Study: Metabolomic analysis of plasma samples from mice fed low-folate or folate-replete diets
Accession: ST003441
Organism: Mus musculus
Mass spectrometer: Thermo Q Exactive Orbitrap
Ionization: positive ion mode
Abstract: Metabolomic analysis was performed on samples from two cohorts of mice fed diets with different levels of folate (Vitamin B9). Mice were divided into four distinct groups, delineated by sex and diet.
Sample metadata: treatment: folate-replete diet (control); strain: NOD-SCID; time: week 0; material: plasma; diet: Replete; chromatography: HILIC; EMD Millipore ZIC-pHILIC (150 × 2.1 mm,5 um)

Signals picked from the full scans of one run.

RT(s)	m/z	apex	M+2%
342	610.106	1.1e5	-
342	754.285	1.1e5	-
342	303.228	1.0e5	-
342	371.217	8.9e4	-
342	144.134	8.4e4	-
343	192.066	1.0e6	-
343	136.076	4.2e5	-
343	94.065	1.8e5	-
343	419.133	1.8e5	-
343	98.071	1.7e5	-
343	163.087	1.0e5	-
343	228.052	8.3e4	-
345	235.050	3.4e5	-
345	528.246	3.0e5	-
345	430.154	2.7e5	-
345	310.130	2.2e5	-
345	180.146	1.5e5	-
345	80.049	1.4e5	-
345	87.510	9.5e4	-
345	394.189	9.0e4	-
346	85.028	1.1e6	-
346	138.116	9.5e5	-
346	676.207	5.1e5	-
346	173.129	4.1e5	-
346	133.099	3.7e5	-
346	424.198	2.8e5	-
346	116.107	2.6e5	-
346	756.551	2.0e5	-
346	414.177	1.8e5	-
346	87.093	1.8e5	-
346	164.071	1.5e5	-
346	210.079	1.4e5	-
346	172.153	1.2e5	-
346	175.090	1.2e5	-
346	192.131	1.1e5	-
346	380.173	1.1e5	-
346	331.002	1.0e5	-
346	86.951	1.0e5	-
346	186.160	1.0e5	-
346	127.050	9.3e4	-
346	226.180	8.6e4	-
346	837.610	8.5e4	-
347	132.061	4.3e5	-
347	813.618	3.4e5	-
347	370.233	3.3e5	-
347	316.086	2.5e5	-
347	86.075	1.9e5	-
347	84.396	1.8e5	-
347	316.136	1.7e5	-
347	209.128	1.6e5	-
347	129.066	1.3e5	-
347	361.139	1.2e5	-
347	84.508	9.6e4	-
347	87.175	8.8e4	-
348	207.170	4.6e5	-
348	134.109	2.3e5	-
348	100.112	2.3e5	-
348	195.123	1.5e5	-
348	422.184	1.5e5	-
348	146.081	1.3e5	-
348	192.888	1.3e5	-
348	336.192	1.2e5	-
348	152.071	1.2e5	-
348	200.092	1.1e5	-
348	125.000	1.1e5	-
348	315.085	9.7e4	-
348	154.044	8.6e4	-
349	303.071	1.1e6	-
349	221.092	5.1e5	-
349	102.091	2.9e5	-
349	832.583	2.7e5	-
349	496.339	2.6e5	-
349	773.586	2.0e5	-
349	189.087	1.5e5	-
349	136.062	1.5e5	-
349	800.614	1.3e5	-
350	811.666	1.8e5	-
350	190.107	1.7e5	-
350	87.398	1.6e5	-
350	76.058	1.4e5	-
352	127.039	4.4e5	-
352	313.176	3.0e5	-
352	229.118	2.7e5	-
352	109.101	2.2e5	-
352	152.147	1.8e5	-
352	77.073	1.7e5	-
352	258.095	1.4e5	-
352	370.052	1.2e5	-
352	84.508	1.1e5	-
352	123.040	9.6e4	-
354	325.053	3.9e5	-
354	204.091	3.7e5	-
354	226.118	1.8e5	-
354	216.098	1.5e5	-
355	129.105	4.7e5	-
355	172.097	1.3e5	-
356	204.048	1.1e6	-
356	204.136	9.9e5	-
356	172.170	8.2e5	-
356	204.144	3.0e5	-
356	204.099	2.4e5	-
356	142.086	2.0e5	-
356	76.058	1.2e5	-
356	128.954	9.9e4	-
357	160.133	3.3e5	-
357	76.077	3.3e5	-
357	734.568	2.1e5	-
357	190.097	1.3e5	-
357	326.160	1.3e5	-
358	384.220	2.2e5	-
358	269.124	2.1e5	-
358	196.061	1.6e5	-
358	240.142	1.4e5	-
358	657.202	1.3e5	-
358	160.097	1.2e5	-
358	237.196	1.2e5	-
360	100.112	4.5e5	-
360	128.071	1.7e5	-
360	115.123	1.3e5	-
360	243.134	1.1e5	-
361	102.091	5.2e5	-
361	121.028	3.4e5	-
361	208.191	1.2e5	-
361	127.050	1.0e5	-
362	179.005	8.2e5	-
362	276.196	4.8e5	-
362	105.954	3.0e5	-
362	147.984	1.6e5	-
362	115.075	1.4e5	-
362	326.087	1.3e5	-
363	204.202	1.1e6	-
363	168.090	8.8e5	-
363	84.081	4.9e5	-
363	433.331	4.1e5	-
363	106.086	4.1e5	-
363	281.149	1.4e5	-
364	290.269	2.2e5	-
364	136.064	1.9e5	-
365	137.051	3.5e5	-
365	129.105	3.3e5	-
365	212.104	3.1e5	-
367	168.077	1.0e6	-
367	202.180	8.1e5	-
367	176.066	3.9e5	-
367	231.143	3.1e5	-
367	139.050	2.6e5	-
367	132.062	2.3e5	-
367	423.183	1.9e5	-
367	80.049	1.5e5	-
368	132.095	8.2e5	-
368	388.219	3.6e5	-
368	137.027	3.3e5	-
368	87.399	2.7e5	-
368	400.182	2.5e5	-
368	813.682	2.5e5	-
368	212.174	2.0e5	-
368	773.586	1.8e5	-
368	292.066	1.7e5	-
368	84.395	1.2e5	-
369	747.270	9.4e5	-
369	118.094	8.4e5	-
369	321.202	6.4e5	-
369	560.153	5.6e5	-
369	137.051	4.6e5	-
369	156.077	4.0e5	-
369	199.181	3.6e5	-
369	91.107	3.1e5	-
369	428.204	2.8e5	-
369	73.088	1.4e5	-
369	74.087	1.3e5	-
370	177.088	3.7e5	-
370	140.068	2.7e5	-
370	185.165	2.3e5	-
370	84.508	1.8e5	-
371	134.106	4.1e5	-
371	215.102	2.9e5	-
371	121.094	2.3e5	-
371	313.052	2.0e5	-
373	117.091	8.6e5	-
373	733.254	6.7e5	-
373	159.028	5.6e5	-
373	502.158	4.7e5	-
373	221.035	4.5e5	-
373	575.124	2.3e5	-
373	176.139	2.1e5	-
374	186.087	9.7e5	-
374	332.096	6.0e5	-
374	232.129	4.7e5	-
374	245.149	3.5e5	-
374	754.285	2.6e5	-
374	309.967	2.3e5	-
375	420.319	4.0e5	-
375	537.169	3.7e5	-
375	384.212	3.0e5	-
376	114.091	9.6e5	-
376	137.042	4.2e5	-
376	288.192	2.5e5	-
377	118.065	9.1e5	-
377	115.112	7.0e5	-
377	118.101	5.6e5	-
